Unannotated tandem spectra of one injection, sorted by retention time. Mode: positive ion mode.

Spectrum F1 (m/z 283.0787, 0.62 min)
mz[72.0810] = 0.05; mz[73.0174] = 0.02; mz[77.9854] = 0.02; mz[84.0808] = 0.03; mz[89.0597] = 0.03; mz[91.8890] = 0.02; mz[110.0362] = 0.02; mz[136.0757] = 0.02; mz[137.0795] = 0.03; mz[141.0660] = 0.05; mz[142.0359] = 0.02; mz[166.0455] = 0.02; mz[170.1536] = 0.02; mz[174.0915] = 0.04; mz[186.0916] = 0.04; mz[199.2029] = 0.02; mz[258.0117] = 0.02; mz[266.1372] = 0.04; mz[283.0786] = 1.00

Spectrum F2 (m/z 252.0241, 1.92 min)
mz[75.0451] = 0.02; mz[156.2026] = 0.02; mz[161.9523] = 0.02; mz[162.0550] = 0.17; mz[165.0658] = 0.15; mz[190.0500] = 0.06; mz[206.1181] = 0.03; mz[208.0606] = 0.08; mz[215.0771] = 0.03; mz[235.0977] = 0.03; mz[236.1283] = 0.04; mz[252.0241] = 1.00

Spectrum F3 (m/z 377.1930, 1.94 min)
mz[58.9724] = 0.03; mz[91.8894] = 0.04; mz[102.0915] = 0.14; mz[104.9082] = 0.04; mz[134.8726] = 0.04; mz[183.9361] = 0.04; mz[355.7908] = 0.04; mz[377.1931] = 1.00

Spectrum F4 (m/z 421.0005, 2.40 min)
mz[85.0285] = 0.02; mz[185.0419] = 0.01; mz[202.9864] = 0.03; mz[203.0082] = 0.02; mz[205.0053] = 0.02; mz[221.0186] = 0.46; mz[222.0221] = 0.05; mz[223.0156] = 0.30; mz[224.0188] = 0.01; mz[238.9847] = 0.22; mz[239.9881] = 0.05; mz[240.9817] = 0.52; mz[241.9851] = 0.03; mz[242.9786] = 0.04; mz[421.0005] = 1.00

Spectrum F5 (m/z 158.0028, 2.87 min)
mz[55.9348] = 0.25; mz[57.0340] = 0.02; mz[69.0701] = 0.02; mz[70.9581] = 0.03; mz[72.0810] = 0.05; mz[72.9373] = 0.08; mz[78.9972] = 0.20; mz[86.0964] = 0.02; mz[88.9684] = 0.08; mz[90.9478] = 0.08; mz[90.9766] = 0.09; mz[95.0855] = 0.02; mz[97.0076] = 0.42; mz[97.0647] = 0.02; mz[98.0964] = 0.03; mz[105.9348] = 0.03; mz[106.9920] = 0.96; mz[107.9504] = 0.09; mz[111.9685] = 0.03; mz[112.0758] = 0.03; mz[113.9638] = 0.33; mz[115.9794] = 0.03; mz[125.0027] = 1.00; mz[125.9613] = 0.05; mz[128.9509] = 0.37; mz[131.9745] = 0.15; mz[135.9456] = 0.17; mz[141.9589] = 0.03; mz[146.9614] = 0.13; mz[149.9849] = 0.02; mz[153.9560] = 0.07; mz[158.0027] = 0.03

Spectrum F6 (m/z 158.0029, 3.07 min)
mz[55.9348] = 0.24; mz[69.0702] = 0.02; mz[70.9581] = 0.03; mz[72.0810] = 0.08; mz[72.9373] = 0.09; mz[78.9972] = 0.17; mz[88.9685] = 0.06; mz[89.9399] = 0.02; mz[90.9477] = 0.10; mz[90.9766] = 0.10; mz[91.8888] = 0.03; mz[95.0855] = 0.04; mz[97.0076] = 0.42; mz[97.0648] = 0.05; mz[98.0965] = 0.04; mz[106.9920] = 0.81; mz[107.9505] = 0.06; mz[111.9684] = 0.02; mz[113.0958] = 0.02; mz[113.9638] = 0.36; mz[125.0027] = 1.00; mz[125.9612] = 0.05; mz[128.9509] = 0.33; mz[131.9745] = 0.15; mz[135.9457] = 0.14; mz[141.9587] = 0.03; mz[146.9615] = 0.11; mz[149.9851] = 0.03; mz[153.9561] = 0.06; mz[158.0030] = 0.02

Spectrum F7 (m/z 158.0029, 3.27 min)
mz[55.9348] = 0.20; mz[70.0655] = 0.03; mz[70.9581] = 0.03; mz[72.0810] = 0.11; mz[72.9373] = 0.07; mz[73.0844] = 0.03; mz[78.9972] = 0.18; mz[81.0701] = 0.02; mz[88.9685] = 0.04; mz[90.9477] = 0.07; mz[90.9766] = 0.12; mz[91.8894] = 0.02; mz[95.0855] = 0.03; mz[97.0076] = 0.46; mz[97.0649] = 0.02; mz[98.0966] = 0.04; mz[100.0758] = 0.02; mz[106.9920] = 0.83; mz[107.9505] = 0.07; mz[113.9638] = 0.23; mz[115.9794] = 0.02; mz[125.0027] = 1.00; mz[125.9613] = 0.04; mz[126.0061] = 0.02; mz[128.9509] = 0.31; mz[131.9744] = 0.11; mz[135.9456] = 0.15; mz[146.9613] = 0.10; mz[153.9562] = 0.06; mz[158.0029] = 0.04

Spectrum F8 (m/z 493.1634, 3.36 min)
mz[106.1071] = 0.06; mz[137.1680] = 0.07; mz[149.9470] = 0.06; mz[190.0865] = 0.09; mz[238.1439] = 0.09; mz[331.0501] = 0.06; mz[397.1748] = 0.11; mz[398.1834] = 0.55; mz[399.1844] = 0.07; mz[412.1973] = 0.11; mz[413.2070] = 1.00; mz[414.2101] = 0.23; mz[415.2232] = 0.40; mz[443.9162] = 0.07; mz[493.1667] = 0.15

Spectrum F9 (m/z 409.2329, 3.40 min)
mz[154.0862] = 0.06; mz[180.0658] = 0.03; mz[182.1178] = 0.43; mz[183.1213] = 0.05; mz[190.0866] = 0.06; mz[208.0971] = 0.03; mz[223.1202] = 0.05; mz[224.1278] = 0.02; mz[226.1073] = 0.06; mz[238.1074] = 0.04; mz[274.1432] = 0.02; mz[301.1545] = 0.03; mz[347.1961] = 0.03; mz[394.1528] = 0.04; mz[396.1676] = 1.00

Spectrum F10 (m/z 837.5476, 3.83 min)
mz[65.0817] = 0.03; mz[95.9293] = 0.03; mz[104.9266] = 0.03; mz[114.0782] = 0.03; mz[173.0220] = 0.04; mz[176.8353] = 0.04; mz[189.2210] = 0.04; mz[252.7558] = 0.04; mz[356.6671] = 0.04; mz[429.2607] = 0.85; mz[430.2641] = 0.29; mz[431.2762] = 1.00; mz[432.2790] = 0.20; mz[557.0258] = 0.05; mz[762.7068] = 0.04; mz[796.7916] = 0.04

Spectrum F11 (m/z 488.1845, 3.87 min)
mz[80.9479] = 0.03; mz[91.8876] = 0.02; mz[227.0509] = 0.02; mz[303.1493] = 0.02; mz[321.1600] = 0.05; mz[333.1596] = 0.02; mz[376.2017] = 1.00; mz[377.2052] = 0.31; mz[456.1584] = 0.18; mz[457.1618] = 0.06; mz[488.1851] = 0.13

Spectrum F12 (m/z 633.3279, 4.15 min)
mz[54.0739] = 0.03; mz[60.8959] = 0.04; mz[65.0055] = 0.04; mz[68.0700] = 0.04; mz[73.9157] = 0.04; mz[184.2275] = 0.05; mz[216.9854] = 0.05; mz[234.2564] = 0.05; mz[299.1390] = 1.00; mz[300.1432] = 0.22; mz[301.1555] = 0.05; mz[316.2523] = 0.05; mz[420.9168] = 0.05; mz[508.2449] = 0.16; mz[509.2474] = 0.06; mz[587.2826] = 0.08

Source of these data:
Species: Homo sapiens
Mass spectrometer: Q Exactive
Preparation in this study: Stool extracts, untargeted LC-MS/MS on a Q Exactive, positive mode, 2 µL injection; samples run in two plates with blanks and QC mixes.
Sample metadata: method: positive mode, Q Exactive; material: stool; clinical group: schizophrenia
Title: Schizophrenia and aging study
Accession: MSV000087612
